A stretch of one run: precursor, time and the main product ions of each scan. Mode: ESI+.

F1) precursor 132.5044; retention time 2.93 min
#1 62.9227	999
#2 64.9206	515
#3 77.0310	374
#4 67.0477	364
#5 81.0613	290
#6 91.0450	250
#7 79.0466	249
#8 123.1046	180
#9 65.0324	174
#10 102.0802	157
#11 73.0210	149
#12 105.0594	147
#13 71.0419	129
#14 123.0678	127

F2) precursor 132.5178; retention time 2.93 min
#1 62.9286	999
#2 64.9267	425
#3 77.0376	282
#4 81.0690	227
#5 91.0535	222
#6 67.0532	202
#7 79.0537	167
#8 123.0794	143
#9 123.1164	136
#10 102.0901	135
#11 89.0582	127
#12 73.0281	121
#13 84.0806	121
#14 105.0695	118

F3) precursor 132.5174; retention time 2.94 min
#1 62.9284	999
#2 64.9261	471
#3 77.0379	333
#4 91.0536	264
#5 67.0532	223
#6 81.0693	187
#7 79.0535	185
#8 89.0595	154
#9 87.0433	141
#10 84.0792	137
#11 107.0845	127
#12 93.0682	120
#13 73.0280	115
#14 123.0784	110

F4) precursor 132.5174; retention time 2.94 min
#1 62.9283	999
#2 64.9266	504
#3 77.0379	467
#4 79.0534	270
#5 67.0538	258
#6 81.0689	240
#7 91.0530	215
#8 102.0899	201
#9 123.1163	183
#10 89.0599	162
#11 95.0847	150
#12 87.0433	135
#13 65.0384	134
#14 106.0646	119

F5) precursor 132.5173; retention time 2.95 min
#1 62.9282	999
#2 64.9266	445
#3 91.0540	383
#4 77.0381	280
#5 81.0688	240
#6 84.0801	231
#7 79.0540	225
#8 67.0536	195
#9 102.0901	189
#10 123.1150	171
#11 89.0593	171
#12 87.0436	154
#13 105.0696	153
#14 71.0484	148

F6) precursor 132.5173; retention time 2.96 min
#1 62.9284	999
#2 77.0381	478
#3 64.9264	434
#4 67.0536	292
#5 91.0533	258
#6 81.0687	220
#7 79.0534	210
#8 89.0588	209
#9 65.0380	176
#10 84.0807	161
#11 71.0488	151
#12 123.0817	137
#13 90.9758	132
#14 102.0906	128

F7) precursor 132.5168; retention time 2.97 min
#1 62.9285	999
#2 64.9267	462
#3 77.0377	370
#4 67.0538	284
#5 91.0535	280
#6 89.0591	225
#7 81.0686	221
#8 79.0535	211
#9 102.0900	196
#10 87.0436	160
#11 105.0685	160
#12 90.9766	146
#13 71.0493	145
#14 84.0800	127

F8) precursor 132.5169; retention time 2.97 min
#1 62.9285	999
#2 64.9267	329
#3 77.0379	288
#4 102.0905	243
#5 67.0533	211
#6 79.0536	192
#7 91.0533	173
#8 123.1155	145
#9 123.0794	134
#10 84.0807	132
#11 81.0693	125
#12 71.0487	115
#13 65.0372	115
#14 105.0688	109

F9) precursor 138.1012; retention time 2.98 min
#1 62.9286	999
#2 64.9265	485
#3 77.0374	470
#4 67.0535	353
#5 91.0536	300
#6 81.0694	280
#7 79.0536	276
#8 89.0594	219
#9 102.0903	205
#10 71.0488	196
#11 90.9765	185
#12 84.0801	173
#13 123.1151	166
#14 105.0698	149

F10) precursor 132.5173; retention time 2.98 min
#1 62.9284	999
#2 64.9265	415
#3 77.0378	327
#4 81.0692	265
#5 67.0536	239
#6 79.0530	238
#7 91.0531	209
#8 102.0903	171
#9 89.0593	167
#10 123.0794	161
#11 90.9753	153
#12 65.0382	151
#13 105.0688	133
#14 93.0690	122

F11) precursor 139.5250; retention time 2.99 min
#1 62.9283	999
#2 64.9265	384
#3 77.0379	319
#4 81.0695	211
#5 65.0379	191
#6 67.0534	169
#7 91.0526	160
#8 79.0542	157
#9 84.0802	135
#10 90.9759	134
#11 89.0589	130
#12 71.0494	112
#13 123.0786	107
#14 95.0842	106

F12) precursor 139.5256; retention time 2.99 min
#1 62.9285	999
#2 77.0379	420
#3 64.9262	390
#4 67.0534	281
#5 91.0541	261
#6 79.0536	218
#7 89.0585	199
#8 81.0696	187
#9 87.0432	160
#10 65.0378	153
#11 123.1157	147
#12 102.0907	140
#13 90.9760	128
#14 93.0686	123

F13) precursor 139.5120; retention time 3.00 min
#1 62.9225	999
#2 64.9199	377
#3 77.0305	310
#4 67.0478	259
#5 81.0608	236
#6 79.0460	212
#7 91.0441	205
#8 102.0810	187
#9 71.0416	155
#10 87.0348	142
#11 123.1048	133
#12 89.0503	127
#13 65.0323	123
#14 123.0674	117

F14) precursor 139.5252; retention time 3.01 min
#1 62.9284	999
#2 64.9266	430
#3 77.0379	299
#4 91.0537	288
#5 67.0537	220
#6 102.0906	213
#7 105.0690	179
#8 84.0801	171
#9 81.0686	158
#10 79.0539	153
#11 89.0593	152
#12 123.1159	152
#13 71.0493	150
#14 69.0693	129

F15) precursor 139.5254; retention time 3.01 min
#1 62.9286	999
#2 64.9264	363
#3 77.0379	299
#4 91.0530	205
#5 67.0542	197
#6 123.1156	187
#7 102.0903	172
#8 81.0695	168
#9 73.0282	140
#10 79.0531	134
#11 90.9759	114
#12 105.0692	110
#13 69.0684	108
#14 89.0591	105

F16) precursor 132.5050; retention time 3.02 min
#1 62.9227	999
#2 64.9204	527
#3 77.0308	363
#4 79.0466	272
#5 81.0620	265
#6 67.0473	258
#7 91.0450	257
#8 89.0506	203
#9 102.0807	202
#10 123.1045	166
#11 87.0354	163
#12 84.0727	158
#13 69.0623	153
#14 95.0767	148

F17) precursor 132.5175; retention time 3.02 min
#1 62.9284	999
#2 64.9263	497
#3 77.0382	371
#4 67.0536	321
#5 91.0535	297
#6 79.0536	185
#7 84.0804	170
#8 81.0693	163
#9 123.1157	161
#10 102.0912	157
#11 89.0591	145
#12 97.0629	132
#13 123.0794	130
#14 65.0379	128

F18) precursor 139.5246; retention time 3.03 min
#1 62.9286	999
#2 64.9267	430
#3 77.0377	389
#4 91.0530	231
#5 81.0688	223
#6 67.0539	220
#7 89.0594	200
#8 79.0526	177
#9 84.0800	148
#10 123.1155	133
#11 102.0899	123
#12 105.0681	121
#13 69.0689	120
#14 119.0835	114

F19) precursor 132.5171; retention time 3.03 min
#1 62.9283	999
#2 64.9266	472
#3 77.0376	338
#4 67.0538	273
#5 79.0539	229
#6 81.0692	214
#7 89.0594	190
#8 91.0532	188
#9 102.0903	172
#10 119.0846	149
#11 87.0436	137
#12 123.1160	135
#13 105.0693	134
#14 65.0378	131

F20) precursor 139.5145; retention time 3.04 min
#1 62.9227	999
#2 64.9205	397
#3 77.0306	295
#4 67.0476	278
#5 79.0459	240
#6 91.0450	214
#7 81.0619	195
#8 123.1049	193
#9 102.0816	148
#10 65.0314	145
#11 123.0688	131
#12 105.0602	119
#13 93.0609	116
#14 73.0205	115

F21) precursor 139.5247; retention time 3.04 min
#1 62.9282	999
#2 64.9265	507
#3 77.0376	443
#4 81.0688	260
#5 67.0542	218
#6 91.0530	216
#7 79.0534	206
#8 102.0906	199
#9 93.0692	190
#10 89.0594	188
#11 80.0493	175
#12 71.0481	164
#13 95.0852	150
#14 73.0272	140

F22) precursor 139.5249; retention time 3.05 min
#1 62.9285	999
#2 64.9264	406
#3 77.0379	317
#4 67.0533	261
#5 79.0537	240
#6 91.0535	236
#7 81.0687	210
#8 84.0804	190
#9 123.1157	157
#10 87.0430	146
#11 105.0689	140
#12 65.0381	127
#13 71.0486	124
#14 107.0856	121

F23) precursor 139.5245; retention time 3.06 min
#1 62.9285	999
#2 77.0375	459
#3 64.9269	440
#4 91.0536	341
#5 67.0535	296
#6 81.0690	252
#7 79.0537	182
#8 71.0486	181
#9 105.0694	161
#10 73.0276	146
#11 89.0588	145
#12 65.0380	142
#13 119.0839	141
#14 123.1167	136

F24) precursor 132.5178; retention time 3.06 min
#1 62.9284	999
#2 64.9269	434
#3 77.0378	431
#4 91.0533	273
#5 67.0536	262
#6 79.0534	228
#7 81.0695	193
#8 89.0591	179
#9 123.1161	176
#10 102.0903	172
#11 84.0804	165
#12 65.0378	147
#13 70.0647	147
#14 73.0276	146

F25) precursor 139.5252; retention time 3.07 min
#1 62.9285	999
#2 64.9266	459
#3 77.0378	412
#4 91.0537	333
#5 67.0537	264
#6 79.0538	253
#7 81.0692	212
#8 105.0687	195
#9 102.0910	184
#10 71.0483	165
#11 89.0595	160
#12 65.0379	150
#13 123.1158	137
#14 84.0807	135

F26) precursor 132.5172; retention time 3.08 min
#1 62.9284	999
#2 64.9266	519
#3 77.0378	345
#4 81.0689	257
#5 102.0903	232
#6 67.0536	226
#7 79.0538	213
#8 89.0589	192
#9 71.0482	173
#10 91.0531	165
#11 105.0687	162
#12 87.0426	145
#13 84.0803	138
#14 123.1159	131

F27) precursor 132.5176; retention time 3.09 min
#1 62.9284	999
#2 77.0379	349
#3 64.9264	342
#4 81.0687	228
#5 91.0532	207
#6 79.0537	199
#7 67.0538	180
#8 84.0806	170
#9 105.0681	154
#10 73.0278	152
#11 95.0852	151
#12 65.0380	145
#13 123.0796	134
#14 89.0594	127

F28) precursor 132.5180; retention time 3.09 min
#1 62.9284	999
#2 77.0382	438
#3 64.9265	430
#4 89.0587	246
#5 91.0537	208
#6 79.0536	187
#7 67.0538	185
#8 81.0693	166
#9 71.0486	165
#10 84.0813	161
#11 123.1165	161
#12 65.0378	152
#13 102.0907	148
#14 87.0425	129

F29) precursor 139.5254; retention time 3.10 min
#1 62.9285	999
#2 64.9267	443
#3 77.0375	397
#4 81.0697	285
#5 67.0540	255
#6 91.0539	181
#7 102.0910	177
#8 89.0587	162
#9 87.0433	161
#10 71.0486	143
#11 65.0380	140
#12 79.0544	137
#13 105.0690	131
#14 90.9746	125

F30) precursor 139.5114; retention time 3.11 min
#1 62.9225	999
#2 64.9204	619
#3 77.0303	378
#4 81.0616	307
#5 67.0476	268
#6 79.0458	260
#7 102.0808	233
#8 91.0441	225
#9 89.0499	207
#10 71.0423	178
#11 65.0323	153
#12 95.0757	153
#13 123.0686	137
#14 84.0719	137

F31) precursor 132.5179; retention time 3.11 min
#1 62.9286	999
#2 64.9267	484
#3 77.0379	409
#4 91.0540	229
#5 81.0689	228
#6 79.0534	221
#7 89.0593	190
#8 67.0538	182
#9 65.0382	168
#10 123.1150	147
#11 84.0810	147
#12 95.0842	147
#13 102.0910	143
#14 93.0692	122

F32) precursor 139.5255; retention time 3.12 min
#1 62.9284	999
#2 64.9267	490
#3 77.0376	389
#4 67.0534	246
#5 65.0377	238
#6 91.0528	209
#7 81.0689	195
#8 79.0539	175
#9 102.0908	168
#10 84.0796	162
#11 87.0439	139
#12 123.0813	135
#13 71.0487	133
#14 89.0598	127

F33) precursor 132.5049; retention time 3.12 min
#1 62.9225	999
#2 64.9202	393
#3 77.0299	301
#4 91.0452	276
#5 67.0475	254
#6 79.0464	210
#7 81.0619	198
#8 102.0810	191
#9 65.0319	182
#10 71.0416	130
#11 95.0758	124
#12 89.0506	120
#13 73.0206	118
#14 97.0553	118

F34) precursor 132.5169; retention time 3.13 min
#1 62.9285	999
#2 64.9267	446
#3 77.0377	362
#4 91.0535	300
#5 81.0698	270
#6 102.0901	265
#7 89.0594	206
#8 67.0536	200
#9 71.0489	180
#10 79.0533	174
#11 123.1161	168
#12 65.0378	131
#13 95.0842	126
#14 84.0793	121

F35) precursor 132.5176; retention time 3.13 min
#1 62.9286	999
#2 64.9264	372
#3 77.0382	330
#4 91.0544	240
#5 67.0537	237
#6 79.0534	206
#7 81.0686	165
#8 123.1153	149
#9 84.0802	147
#10 102.0906	145
#11 73.0277	135
#12 123.0788	125
#13 95.0849	117
#14 71.0487	107

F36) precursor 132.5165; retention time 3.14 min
#1 62.9285	999
#2 64.9271	449
#3 77.0379	371
#4 67.0531	211
#5 91.0527	210
#6 102.0905	191
#7 65.0379	190
#8 79.0536	183
#9 81.0687	159
#10 69.0694	152
#11 89.0589	150
#12 95.0847	149
#13 90.9756	145
#14 71.0493	140

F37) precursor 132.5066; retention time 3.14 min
#1 62.9233	999
#2 64.9212	446
#3 77.0317	399
#4 91.0460	249
#5 79.0471	230
#6 89.0507	229
#7 81.0616	178
#8 102.0819	163
#9 67.0480	158
#10 84.0729	138
#11 73.0217	126
#12 123.1055	123
#13 115.0429	120
#14 93.0613	118

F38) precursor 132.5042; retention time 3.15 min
#1 62.9223	999
#2 64.9205	404
#3 77.0305	374
#4 91.0450	282
#5 81.0606	189
#6 123.1032	185
#7 67.0471	174
#8 79.0453	158
#9 84.0720	155
#10 123.0676	151
#11 71.0414	150
#12 93.0597	143
#13 102.0801	136
#14 105.0583	126

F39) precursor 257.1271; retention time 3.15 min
#1 62.9284	999
#2 64.9265	456
#3 77.0378	304
#4 91.0538	278
#5 79.0539	238
#6 81.0694	211
#7 67.0537	194
#8 65.0381	181
#9 71.0481	170
#10 89.0586	162
#11 105.0680	130
#12 80.0504	129
#13 93.0683	124
#14 87.0431	118

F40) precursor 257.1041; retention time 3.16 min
#1 62.9226	999
#2 64.9203	442
#3 77.0306	413
#4 91.0449	232
#5 81.0619	207
#6 67.0475	184
#7 69.0632	173
#8 79.0465	158
#9 89.0510	156
#10 84.0722	146
#11 73.0213	133
#12 102.0809	132
#13 90.9679	130
#14 123.0683	128

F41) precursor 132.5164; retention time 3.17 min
#1 62.9284	999
#2 64.9261	367
#3 77.0379	349
#4 67.0535	222
#5 89.0588	192
#6 81.0695	188
#7 91.0535	185
#8 79.0531	168
#9 123.1163	155
#10 71.0488	152
#11 84.0797	126
#12 90.9758	122
#13 105.0690	109
#14 69.0692	107

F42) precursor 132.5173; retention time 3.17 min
#1 62.9286	999
#2 64.9261	434
#3 77.0378	324
#4 79.0535	240
#5 67.0533	236
#6 91.0536	234
#7 123.1153	211
#8 65.0382	205
#9 89.0589	200
#10 81.0695	180
#11 105.0690	150
#12 73.0276	147
#13 95.0846	142
#14 102.0911	137

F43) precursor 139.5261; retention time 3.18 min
#1 62.9285	999
#2 64.9261	444
#3 77.0377	416
#4 79.0534	257
#5 81.0694	235
#6 91.0532	219
#7 67.0534	207
#8 89.0587	183
#9 95.0845	174
#10 102.0903	166
#11 87.0431	142
#12 73.0284	140
#13 123.1156	140
#14 71.0485	136

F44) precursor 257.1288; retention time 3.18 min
#1 62.9284	999
#2 77.0378	418
#3 64.9267	405
#4 91.0535	246
#5 67.0531	203
#6 81.0696	178
#7 123.1150	162
#8 79.0538	154
#9 71.0487	133
#10 70.0645	129
#11 69.0690	127
#12 90.9758	125
#13 65.0380	121
#14 87.0436	115

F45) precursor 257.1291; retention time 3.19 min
#1 62.9283	999
#2 77.0376	418
#3 64.9266	361
#4 81.0689	284
#5 91.0540	249
#6 89.0583	221
#7 79.0536	201
#8 67.0542	200
#9 123.1161	183
#10 202.1061	174
#11 105.0692	160
#12 102.0902	152
#13 65.0377	151
#14 71.0489	145

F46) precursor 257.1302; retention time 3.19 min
#1 62.9286	999
#2 64.9266	402
#3 77.0378	375
#4 91.0535	262
#5 67.0534	203
#6 79.0534	198
#7 102.0908	194
#8 81.0692	185
#9 89.0587	175
#10 123.1164	172
#11 73.0281	156
#12 65.0376	142
#13 87.0436	141
#14 71.0488	135

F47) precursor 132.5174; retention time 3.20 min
#1 62.9285	999
#2 64.9263	415
#3 77.0382	366
#4 91.0534	285
#5 81.0691	258
#6 67.0531	203
#7 89.0593	192
#8 79.0532	161
#9 87.0436	152
#10 84.0798	140
#11 102.0905	137
#12 71.0479	122
#13 65.0373	122
#14 105.0687	116

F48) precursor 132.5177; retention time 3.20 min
#1 62.9285	999
#2 77.0381	456
#3 64.9265	389
#4 81.0695	231
#5 67.0533	212
#6 79.0531	207
#7 71.0482	186
#8 91.0532	177
#9 65.0378	176
#10 89.0592	168
#11 123.1158	160
#12 102.0906	151
#13 93.0694	120
#14 84.0799	111

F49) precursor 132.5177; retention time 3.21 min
#1 62.9283	999
#2 64.9262	446
#3 77.0376	388
#4 81.0691	281
#5 91.0540	277
#6 79.0540	229
#7 84.0803	177
#8 89.0592	170
#9 67.0532	169
#10 105.0689	168
#11 102.0899	148
#12 71.0490	143
#13 73.0274	140
#14 93.0694	136

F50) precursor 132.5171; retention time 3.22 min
#1 62.9285	999
#2 64.9271	498
#3 77.0380	367
#4 79.0535	317
#5 67.0537	290
#6 81.0691	240
#7 91.0533	234
#8 89.0594	202
#9 71.0487	193
#10 123.1159	158
#11 84.0798	148
#12 87.0431	147
#13 102.0902	146
#14 105.0691	139

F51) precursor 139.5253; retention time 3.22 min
#1 62.9286	999
#2 77.0383	414
#3 64.9268	388
#4 81.0692	310
#5 67.0533	279
#6 91.0537	234
#7 79.0536	197
#8 87.0429	161
#9 105.0685	147
#10 102.0908	147
#11 71.0485	143
#12 69.0694	134
#13 89.0599	127
#14 65.0377	125

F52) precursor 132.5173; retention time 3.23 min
#1 62.9285	999
#2 64.9268	486
#3 77.0380	398
#4 91.0532	250
#5 67.0536	245
#6 79.0539	221
#7 89.0589	211
#8 81.0695	185
#9 102.0903	169
#10 71.0486	158
#11 105.0689	139
#12 123.0792	124
#13 87.0430	122
#14 93.0688	117

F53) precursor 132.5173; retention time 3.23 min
#1 62.9286	999
#2 64.9267	450
#3 77.0380	426
#4 89.0587	238
#5 67.0537	202
#6 91.0537	202
#7 81.0694	193
#8 87.0430	190
#9 123.1151	174
#10 79.0534	173
#11 73.0277	161
#12 102.0902	155
#13 95.0849	136
#14 93.0687	135

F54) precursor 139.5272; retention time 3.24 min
#1 62.9282	999
#2 77.0377	442
#3 64.9265	381
#4 67.0533	300
#5 91.0533	290
#6 89.0592	239
#7 79.0534	207
#8 81.0697	198
#9 71.0476	155
#10 87.0430	148
#11 102.0899	146
#12 123.1167	122
#13 65.0378	111
#14 123.0800	104

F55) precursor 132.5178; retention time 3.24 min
#1 62.9285	999
#2 77.0382	426
#3 64.9263	392
#4 91.0537	233
#5 79.0538	223
#6 81.0696	208
#7 89.0591	195
#8 67.0543	175
#9 90.9758	142
#10 123.1163	140
#11 105.0686	138
#12 71.0486	135
#13 123.0791	132
#14 102.0902	117

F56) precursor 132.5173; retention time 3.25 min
#1 62.9286	999
#2 77.0384	320
#3 64.9269	313
#4 67.0530	200
#5 91.0535	198
#6 89.0590	186
#7 81.0689	166
#8 123.1154	160
#9 84.0804	153
#10 79.0534	148
#11 71.0487	146
#12 105.0686	124
#13 102.0903	119
#14 93.0681	117

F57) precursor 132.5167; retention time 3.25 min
#1 62.9285	999
#2 77.0379	438
#3 64.9269	430
#4 67.0536	272
#5 91.0534	225
#6 81.0692	206
#7 79.0536	197
#8 89.0592	169
#9 87.0431	150
#10 97.0643	149
#11 71.0489	135
#12 123.1159	126
#13 65.0374	123
#14 73.0286	122

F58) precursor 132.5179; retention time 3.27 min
#1 62.9285	999
#2 64.9267	426
#3 77.0381	415
#4 67.0539	242
#5 89.0589	209
#6 81.0695	206
#7 91.0542	198
#8 65.0380	173
#9 102.0904	162
#10 79.0535	161
#11 105.0693	155
#12 71.0484	140
#13 123.1155	130
#14 90.9756	129

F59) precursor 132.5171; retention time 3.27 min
#1 62.9284	999
#2 64.9268	468
#3 77.0385	443
#4 91.0539	256
#5 89.0583	227
#6 81.0695	223
#7 67.0533	193
#8 79.0537	181
#9 69.0697	175
#10 71.0487	171
#11 123.1149	170
#12 105.0688	166
#13 102.0898	164
#14 84.0803	158

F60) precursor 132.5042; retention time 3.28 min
#1 62.9224	999
#2 64.9203	470
#3 77.0304	439
#4 79.0459	277
#5 67.0465	274
#6 91.0447	250
#7 89.0506	243
#8 81.0614	232
#9 65.0312	212
#10 73.0206	169
#11 105.0588	164
#12 102.0812	159
#13 90.9671	152
#14 87.0352	149

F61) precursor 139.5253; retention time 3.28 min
#1 62.9287	999
#2 77.0380	316
#3 64.9266	310
#4 67.0534	236
#5 89.0595	223
#6 91.0535	219
#7 79.0539	206
#8 81.0693	181
#9 95.0845	157
#10 71.0484	140
#11 123.1169	137
#12 84.0806	129
#13 73.0278	108
#14 119.0849	107

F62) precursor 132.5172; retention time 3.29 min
#1 62.9285	999
#2 64.9266	436
#3 77.0383	340
#4 81.0696	236
#5 89.0586	216
#6 67.0535	211
#7 91.0542	171
#8 102.0897	142
#9 79.0535	134
#10 93.0689	132
#11 73.0277	120
#12 69.0688	110
#13 105.0695	109
#14 65.0386	108

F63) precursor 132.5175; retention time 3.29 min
#1 62.9286	999
#2 64.9267	417
#3 77.0380	348
#4 89.0590	285
#5 91.0537	236
#6 67.0534	224
#7 79.0527	204
#8 81.0691	196
#9 123.1162	172
#10 123.0790	152
#11 105.0690	152
#12 71.0485	146
#13 102.0901	146
#14 73.0279	133

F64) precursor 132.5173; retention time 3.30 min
#1 62.9282	999
#2 77.0374	365
#3 64.9268	330
#4 81.0696	267
#5 89.0592	260
#6 91.0533	223
#7 67.0537	214
#8 79.0542	200
#9 93.0685	179
#10 87.0434	162
#11 105.0685	161
#12 123.0801	146
#13 102.0906	140
#14 65.0376	137

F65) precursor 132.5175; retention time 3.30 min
#1 62.9283	999
#2 64.9271	488
#3 77.0378	349
#4 67.0534	291
#5 89.0592	266
#6 79.0537	256
#7 91.0541	221
#8 81.0689	191
#9 65.0376	169
#10 71.0480	162
#11 69.0697	157
#12 105.0686	157
#13 87.0428	149
#14 123.0789	142

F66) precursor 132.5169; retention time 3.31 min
#1 62.9285	999
#2 64.9267	346
#3 77.0377	302
#4 89.0590	266
#5 79.0537	259
#6 91.0539	212
#7 81.0696	203
#8 67.0532	180
#9 71.0490	167
#10 102.0908	147
#11 69.0697	139
#12 65.0383	132
#13 123.1157	128
#14 87.0429	128

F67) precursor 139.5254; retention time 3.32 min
#1 62.9284	999
#2 64.9269	415
#3 77.0378	382
#4 91.0541	270
#5 89.0588	268
#6 67.0535	241
#7 81.0692	204
#8 79.0541	182
#9 71.0485	144
#10 95.0844	141
#11 69.0696	132
#12 73.0272	119
#13 65.0381	114
#14 123.1166	114

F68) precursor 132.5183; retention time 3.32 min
#1 62.9284	999
#2 77.0383	339
#3 64.9266	306
#4 89.0594	227
#5 67.0542	210
#6 79.0539	207
#7 71.0480	205
#8 91.0532	195
#9 69.0692	166
#10 65.0382	158
#11 87.0437	155
#12 73.0279	154
#13 81.0692	151
#14 93.0688	133

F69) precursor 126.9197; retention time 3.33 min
#1 62.9284	999
#2 77.0381	432
#3 64.9266	412
#4 67.0538	265
#5 91.0536	261
#6 81.0691	226
#7 89.0587	200
#8 79.0543	193
#9 84.0798	178
#10 102.0909	158
#11 87.0437	158
#12 123.1155	141
#13 73.0286	139
#14 69.0693	138

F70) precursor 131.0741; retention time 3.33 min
#1 62.9281	999
#2 64.9267	465
#3 77.0376	408
#4 67.0535	315
#5 89.0588	277
#6 79.0538	256
#7 81.0691	222
#8 91.0538	221
#9 84.0802	168
#10 87.0426	159
#11 65.0381	144
#12 123.1163	144
#13 93.0690	141
#14 73.0282	139

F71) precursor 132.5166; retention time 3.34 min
#1 62.9284	999
#2 64.9271	420
#3 77.0380	317
#4 91.0538	243
#5 71.0482	225
#6 89.0594	223
#7 81.0694	213
#8 79.0533	185
#9 102.0903	148
#10 67.0536	146
#11 87.0442	146
#12 69.0691	141
#13 105.0698	141
#14 93.0692	134

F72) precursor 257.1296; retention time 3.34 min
#1 62.9284	999
#2 64.9262	415
#3 77.0383	366
#4 81.0693	204
#5 91.0542	188
#6 67.0535	182
#7 89.0590	179
#8 79.0531	160
#9 87.0433	144
#10 73.0282	138
#11 105.0685	123
#12 123.1158	116
#13 93.0686	109
#14 119.0844	98

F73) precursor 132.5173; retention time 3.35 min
#1 62.9283	999
#2 64.9268	486
#3 77.0375	320
#4 67.0537	294
#5 79.0535	293
#6 91.0540	270
#7 89.0587	265
#8 71.0482	241
#9 87.0434	189
#10 81.0689	183
#11 65.0379	148
#12 102.0910	145
#13 70.0652	140
#14 93.0683	135

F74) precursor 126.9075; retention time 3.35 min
#1 62.9223	999
#2 64.9207	506
#3 77.0309	316
#4 67.0473	287
#5 91.0441	262
#6 89.0500	221
#7 79.0460	213
#8 81.0610	199
#9 84.0721	159
#10 73.0205	137
#11 105.0587	130
#12 71.0419	129
#13 65.0321	129
#14 87.0347	127

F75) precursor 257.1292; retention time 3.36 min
#1 62.9285	999
#2 64.9265	454
#3 89.0594	286
#4 91.0535	269
#5 77.0380	248
#6 79.0535	245
#7 81.0691	239
#8 71.0483	207
#9 84.0800	203
#10 67.0538	199
#11 123.0798	156
#12 65.0380	144
#13 123.1160	133
#14 105.0690	130

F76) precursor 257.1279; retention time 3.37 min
#1 62.9283	999
#2 64.9265	456
#3 77.0382	377
#4 91.0535	244
#5 67.0535	235
#6 89.0587	212
#7 79.0535	209
#8 81.0689	208
#9 71.0486	190
#10 69.0693	185
#11 65.0382	183
#12 123.1157	164
#13 84.0807	150
#14 87.0428	146

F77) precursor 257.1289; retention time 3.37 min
#1 62.9285	999
#2 64.9266	429
#3 77.0384	393
#4 67.0535	277
#5 89.0590	252
#6 91.0539	236
#7 71.0488	230
#8 81.0689	198
#9 65.0380	185
#10 79.0542	172
#11 69.0692	165
#12 101.0593	141
#13 93.0691	135
#14 123.1156	125

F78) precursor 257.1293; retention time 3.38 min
#1 62.9286	999
#2 64.9263	362
#3 77.0382	325
#4 67.0534	253
#5 89.0587	215
#6 91.0538	212
#7 81.0697	167
#8 79.0534	144
#9 95.0838	139
#10 87.0434	134
#11 90.9756	127
#12 123.0793	118
#13 73.0275	115
#14 102.0916	109

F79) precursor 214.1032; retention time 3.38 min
#1 62.9286	999
#2 77.0381	405
#3 64.9267	385
#4 89.0589	300
#5 67.0536	271
#6 91.0537	232
#7 81.0688	199
#8 87.0431	170
#9 69.0695	158
#10 71.0484	146
#11 95.0852	128
#12 79.0536	125
#13 65.0380	124
#14 73.0285	121

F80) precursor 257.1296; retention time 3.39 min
#1 62.9284	999
#2 64.9264	512
#3 77.0379	378
#4 89.0598	285
#5 91.0537	257
#6 81.0691	234
#7 67.0532	232
#8 79.0531	206
#9 65.0375	199
#10 123.1150	190
#11 87.0433	183
#12 69.0694	157
#13 73.0276	156
#14 123.0798	143

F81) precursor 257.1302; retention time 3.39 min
#1 62.9283	999
#2 64.9265	383
#3 77.0378	356
#4 91.0532	262
#5 89.0593	250
#6 81.0693	214
#7 67.0535	204
#8 71.0482	199
#9 95.0847	188
#10 123.1143	167
#11 79.0534	162
#12 93.0679	147
#13 69.0693	128
#14 73.0284	127

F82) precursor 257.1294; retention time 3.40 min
#1 62.9285	999
#2 64.9267	413
#3 77.0380	332
#4 91.0531	279
#5 79.0537	259
#6 81.0690	249
#7 89.0592	241
#8 67.0530	174
#9 102.0908	160
#10 95.0841	152
#11 73.0279	148
#12 119.0855	139
#13 123.0786	132
#14 123.1161	132

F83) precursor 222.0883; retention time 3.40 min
#1 62.9285	999
#2 64.9264	501
#3 77.0386	349
#4 91.0538	295
#5 89.0591	242
#6 81.0693	226
#7 67.0535	220
#8 79.0531	183
#9 69.0691	155
#10 87.0432	151
#11 105.0689	150
#12 73.0277	143
#13 71.0480	137
#14 90.9761	133

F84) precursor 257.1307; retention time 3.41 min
#1 62.9284	999
#2 64.9265	473
#3 77.0380	379
#4 89.0590	294
#5 81.0690	247
#6 79.0533	230
#7 91.0536	225
#8 67.0531	212
#9 71.0483	179
#10 87.0436	165
#11 73.0280	152
#12 105.0684	136
#13 93.0693	131
#14 123.1151	122

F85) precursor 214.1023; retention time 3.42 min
#1 62.9285	999
#2 64.9262	453
#3 77.0379	365
#4 89.0592	256
#5 81.0684	247
#6 67.0536	242
#7 91.0537	221
#8 79.0539	190
#9 95.0845	149
#10 84.0808	143
#11 87.0440	137
#12 102.0908	130
#13 71.0485	129
#14 90.9754	124

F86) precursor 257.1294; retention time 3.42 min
#1 62.9285	999
#2 64.9267	369
#3 77.0381	349
#4 81.0698	235
#5 71.0487	229
#6 89.0589	209
#7 79.0538	196
#8 67.0534	172
#9 91.0535	170
#10 124.1117	153
#11 123.1147	147
#12 65.0378	145
#13 102.0909	141
#14 87.0437	128

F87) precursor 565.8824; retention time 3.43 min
#1 62.9285	999
#2 64.9268	424
#3 77.0377	417
#4 89.0596	300
#5 81.0688	232
#6 67.0537	220
#7 91.0534	216
#8 71.0490	174
#9 79.0539	169
#10 102.0910	163
#11 69.0697	161
#12 123.0805	149
#13 95.0853	149
#14 124.1118	146

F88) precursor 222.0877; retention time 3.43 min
#1 62.9286	999
#2 64.9264	506
#3 77.0382	434
#4 81.0692	281
#5 89.0590	240
#6 91.0531	230
#7 67.0535	204
#8 79.0538	191
#9 102.0903	162
#10 124.1117	142
#11 71.0483	134
#12 84.0805	131
#13 69.0698	126
#14 107.0845	123

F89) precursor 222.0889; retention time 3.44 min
#1 62.9286	999
#2 64.9268	416
#3 77.0380	333
#4 91.0536	258
#5 89.0591	256
#6 81.0693	245
#7 93.0693	200
#8 67.0536	185
#9 79.0530	182
#10 71.0484	166
#11 87.0436	165
#12 65.0374	158
#13 69.0692	144
#14 123.1162	143

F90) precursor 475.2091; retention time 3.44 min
#1 62.9284	999
#2 64.9266	351
#3 77.0383	274
#4 91.0539	211
#5 79.0542	193
#6 67.0532	192
#7 81.0695	177
#8 102.0903	151
#9 89.0589	150
#10 123.1160	129
#11 71.0490	123
#12 93.0681	122
#13 95.0849	120
#14 87.0433	115

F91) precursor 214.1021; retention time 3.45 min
#1 62.9282	999
#2 64.9265	453
#3 77.0382	393
#4 89.0582	324
#5 79.0535	269
#6 67.0535	253
#7 81.0693	239
#8 91.0530	201
#9 71.0483	196
#10 65.0380	190
#11 87.0437	185
#12 70.0650	155
#13 95.0844	151
#14 93.0681	150

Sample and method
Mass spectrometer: 6540 Q-TOF LC/MS
Preparation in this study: Purified toxin standards analysed by reverse-phase LC-MS/MS on an Agilent 6540 Q-TOF.
Material: azaspiracid AZA-9
Run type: standard
Data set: MetaboLights MTBLS599 - GNPS Marine toxins spectral database for dereplication purpose
Repository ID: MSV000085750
